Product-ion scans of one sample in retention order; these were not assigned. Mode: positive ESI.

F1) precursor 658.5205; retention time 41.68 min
138.0664   3 | 475.3813   40 | 476.3702   4 | 546.4012   100 | 547.4720   3 | 602.3087   3 | 630.6106   8 | 640.5806   3 | 641.5083   3

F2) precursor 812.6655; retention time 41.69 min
184.0726   8 | 319.1446   16 | 326.3405   66 | 375.2066   100 | 431.2690   34 | 487.3313   4

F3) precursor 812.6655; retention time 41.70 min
326.3940   45 | 431.2714   12 | 487.3405   100 | 627.6113   6

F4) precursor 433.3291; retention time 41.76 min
99.0907   19 | 127.1125   75 | 141.1296   76 | 149.0891   10 | 275.0728   97 | 289.1021   100 | 293.2211   25 | 307.2089   24 | 377.3752   7

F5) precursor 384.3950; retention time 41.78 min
272.2952   5 | 299.1612   3 | 310.3088   40 | 323.3297   40 | 324.3614   16 | 328.3559   3 | 342.3703   8 | 354.3705   3 | 366.3717   100

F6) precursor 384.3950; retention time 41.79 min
310.3829   4 | 366.4277   100 | 367.3462   9

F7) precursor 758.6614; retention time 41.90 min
184.0786   100 | 208.1428   13 | 281.0612   46 | 314.3704   15 | 419.4528   23 | 429.1823   9 | 503.2242   37 | 504.2004   14 | 573.5854   49 | 587.5502   11 | 604.5279   15 | 616.6164   10 | 617.6851   59 | 620.8502   12 | 642.6071   18 | 646.5803   25 | 647.5417   29 | 671.7567   22 | 682.6580   11 | 699.6216   30 | 700.6577   14 | 702.0939   14 | 713.5740   10 | 722.6985   13 | 723.5500   21 | 740.7934   66 | 741.6278   53 | 747.6843   29

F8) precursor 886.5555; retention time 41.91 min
148.1666   3 | 184.0726   9 | 224.9628   3 | 227.1992   9 | 249.0796   3 | 283.0178   100 | 284.0216   18 | 309.2753   4 | 343.0431   4 | 369.1803   16 | 375.0426   3 | 380.3558   3 | 466.7226   4 | 493.9651   4 | 495.5239   3 | 511.2272   3 | 603.5268   4 | 604.5354   19 | 626.5078   6 | 638.0084   4 | 785.3939   11 | 841.4467   14 | 848.7130   3 | 862.2921   3

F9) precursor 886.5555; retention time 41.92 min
227.2588   6 | 283.0733   48 | 284.1250   3 | 309.2549   4 | 604.5421   16 | 625.4960   8 | 626.5530   57 | 627.5468   6 | 644.5070   6 | 680.5100   4 | 701.5916   20 | 828.5180   8 | 841.4573   100 | 842.9888   4 | 857.1545   32 | 868.6250   17 | 869.7085   7

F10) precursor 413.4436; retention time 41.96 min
111.0915   6 | 149.1577   9 | 175.1653   7 | 193.2105   6 | 203.1126   14 | 217.1696   11 | 245.2158   16 | 255.2410   7 | 259.1915   6 | 269.2162   6 | 283.1812   12 | 287.2647   10 | 301.2278   33 | 311.3225   10 | 312.6802   45 | 313.2873   8 | 326.2548   7 | 329.3734   13 | 339.1273   8 | 355.2259   6 | 356.3396   12 | 357.2785   31 | 367.4123   33 | 368.3120   9 | 371.3459   7 | 395.3425   100 | 396.3329   59 | 397.2020   7

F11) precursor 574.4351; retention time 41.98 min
300.2395   5 | 415.3277   5 | 419.3562   5 | 420.4341   28 | 421.4870   8 | 461.5088   13 | 462.2934   9 | 463.3099   6 | 475.1478   5 | 476.3958   7 | 477.3137   4 | 485.3693   4 | 487.4069   29 | 493.2383   5 | 511.4581   7 | 512.6567   5 | 516.4855   8 | 517.6118   15 | 518.3245   46 | 519.3400   8 | 529.4639   16 | 537.4866   6 | 538.7121   12 | 539.5080   9 | 555.4741   14 | 556.4678   100 | 557.3851   55 | 563.6803   6

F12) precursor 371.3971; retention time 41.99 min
92.1286   2 | 97.1004   2 | 111.0434   2 | 115.9508   2 | 116.0378   2 | 164.1077   2 | 186.0874   2 | 189.1272   5 | 203.1423   9 | 219.0808   2 | 251.9214   2 | 266.9970   6 | 283.3184   7 | 285.0077   9 | 300.3259   4 | 301.2916   14 | 301.3286   16 | 320.1356   2 | 353.3598   18 | 353.9403   2 | 355.0681   12 | 364.8356   2 | 371.4022   100

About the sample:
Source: Homo sapiens
MS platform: LTQ Orbitrap Velos
Method: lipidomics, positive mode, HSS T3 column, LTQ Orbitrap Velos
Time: 48 h
Material: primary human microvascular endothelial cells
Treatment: mock infection
Extract: MPLEx chloroform phase (lipids)
Dataset: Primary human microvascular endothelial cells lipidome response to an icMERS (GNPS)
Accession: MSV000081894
